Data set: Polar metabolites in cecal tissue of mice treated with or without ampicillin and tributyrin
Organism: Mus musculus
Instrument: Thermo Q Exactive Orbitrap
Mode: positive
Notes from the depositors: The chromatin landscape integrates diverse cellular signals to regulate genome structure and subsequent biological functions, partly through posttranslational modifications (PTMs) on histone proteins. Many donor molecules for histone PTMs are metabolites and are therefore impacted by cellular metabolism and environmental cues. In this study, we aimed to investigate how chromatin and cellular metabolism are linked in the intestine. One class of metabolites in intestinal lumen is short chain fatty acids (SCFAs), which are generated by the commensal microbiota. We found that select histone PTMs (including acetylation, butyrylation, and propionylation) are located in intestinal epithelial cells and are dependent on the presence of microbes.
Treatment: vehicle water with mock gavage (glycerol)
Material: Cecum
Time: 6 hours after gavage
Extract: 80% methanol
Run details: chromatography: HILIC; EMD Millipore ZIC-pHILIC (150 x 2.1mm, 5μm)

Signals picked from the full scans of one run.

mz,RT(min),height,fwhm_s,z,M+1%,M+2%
621.445,17.45,4.8e4,23,-,-,-
744.083,17.52,2.6e5,15,1,26,-
427.095,17.54,2.4e5,17,1,13,-
327.597,17.54,8.7e4,15,-,-,-
431.102,17.54,7.5e4,17,-,-,-
319.114,17.54,7.1e4,15,-,-,-
145.097,17.54,4.4e4,138,-,-,-
449.078,17.55,8.1e4,17,1,17,8
465.052,17.55,6.9e4,17,1,15,15
225.016,17.57,9.9e4,15,-,-,-
256.166,17.57,8.0e4,170,-,-,-
316.033,17.57,7.4e4,17,-,-,-
98.984,17.57,5.0e4,21,-,-,-
372.545,17.57,5.0e4,15,-,-,-
247.178,17.57,4.8e4,21,-,-,-
333.060,17.57,4.7e4,25,-,-,-
375.115,17.57,4.6e4,14,-,-,-
144.982,17.61,4.2e5,137,-,-,-
135.102,17.61,3.6e5,54,-,-,-
298.993,17.61,1.5e5,14,-,-,-
243.027,17.61,1.4e5,12,-,-,-
338.342,17.61,8.3e4,168,-,-,-
177.051,17.61,7.9e4,15,-,-,-
127.039,17.61,7.2e4,17,-,-,-
243.074,17.61,6.5e4,39,-,-,-
443.181,17.61,4.7e4,14,1,18,-
261.037,17.64,3.5e5,17,-,-,-
123.594,17.64,2.9e5,17,-,-,-
283.019,17.64,2.3e5,15,-,-,-
278.064,17.64,2.0e5,15,-,-,-
172.097,17.64,6.6e4,177,-,-,-
113.034,17.64,5.7e4,185,-,-,-
189.135,17.67,2.5e5,23,-,-,-
319.150,17.67,1.5e5,19,1,12,-
100.076,17.73,6.1e5,210,-,-,-
342.202,17.77,5.1e4,64,-,-,-
349.161,17.77,4.4e4,21,-,-,-
191.111,17.80,7.9e4,177,-,-,-
105.066,17.80,4.6e4,31,-,-,-
187.000,17.83,1.2e5,21,-,-,-
208.982,17.83,5.7e4,21,-,-,-
130.159,17.86,3.7e5,139,-,-,-
142.948,17.86,1.9e5,85,-,-,-
263.087,17.86,5.2e4,15,-,-,-
153.033,17.86,4.9e4,86,-,-,-
655.170,17.87,8.4e4,15,1,29,9
72.982,17.90,1.5e5,56,-,-,-
291.083,17.90,9.7e4,14,-,-,-
125.986,17.90,4.8e4,65,-,-,-
746.099,17.90,1.6e5,15,1,25,6
537.099,17.93,4.0e5,16,2,40,-
645.132,17.93,9.5e4,16,1,30,16
151.035,17.96,3.0e5,90,-,-,-
329.038,17.96,1.0e5,16,-,-,-
203.007,17.96,6.6e4,56,-,-,-
284.197,17.96,5.1e4,81,-,-,-
216.159,17.96,4.5e4,144,-,-,-
191.139,17.99,7.5e5,25,1,9,-
158.922,17.99,1.7e5,52,-,-,-
358.061,17.99,1.1e5,40,-,-,-
114.077,17.99,6.1e4,48,-,-,-
315.158,17.99,6.0e4,64,-,-,-
180.904,18.02,5.3e4,29,-,-,-
61.053,18.06,7.3e4,50,-,-,-
271.143,18.09,1.4e5,32,-,-,-
372.216,18.09,8.8e4,15,-,-,-
340.081,18.09,6.1e4,15,-,-,-
234.077,18.12,3.8e5,58,1,7,-
105.074,18.12,3.0e5,36,-,-,-
295.999,18.12,1.1e5,17,-,-,-
175.144,18.12,8.3e4,17,-,-,-
213.094,18.12,5.6e4,17,-,-,-
260.148,18.12,5.5e4,25,-,-,-
162.126,18.12,5.0e4,15,-,-,-
297.996,18.12,5.0e4,13,-,-,-
657.122,18.13,1.4e5,9,1,27,-
733.104,18.13,4.6e4,11,1,36,62
72.983,18.15,1.1e5,7,-,-,-
273.653,18.15,8.2e4,13,-,-,-
444.032,18.16,1.0e5,19,1,9,-
695.078,18.16,7.1e4,13,1,25,-
462.194,18.16,6.6e4,11,-,-,-
824.247,18.16,5.7e4,13,-,-,-
590.089,18.16,5.0e4,15,-,-,-
546.300,18.16,4.8e4,17,-,-,-
86.909,18.18,6.4e5,24,-,-,-
309.166,18.18,1.0e5,46,-,-,-
232.166,18.18,4.5e4,17,-,-,-
471.218,18.19,5.0e5,13,1,21,4
697.062,18.19,1.6e5,11,1,27,56
144.102,18.21,3.6e5,21,1,9,-
194.118,18.21,2.0e5,200,-,-,-
147.113,18.21,1.1e5,19,-,-,-
673.097,18.22,3.0e5,13,1,25,16
277.095,18.25,3.4e5,15,-,-,-
346.047,18.25,7.8e4,11,-,-,-
291.077,18.25,4.9e4,19,-,-,-
657.148,18.25,6.4e5,15,1,26,11
484.117,18.25,5.7e5,15,1,20,8
711.053,18.25,2.2e5,11,1,25,27
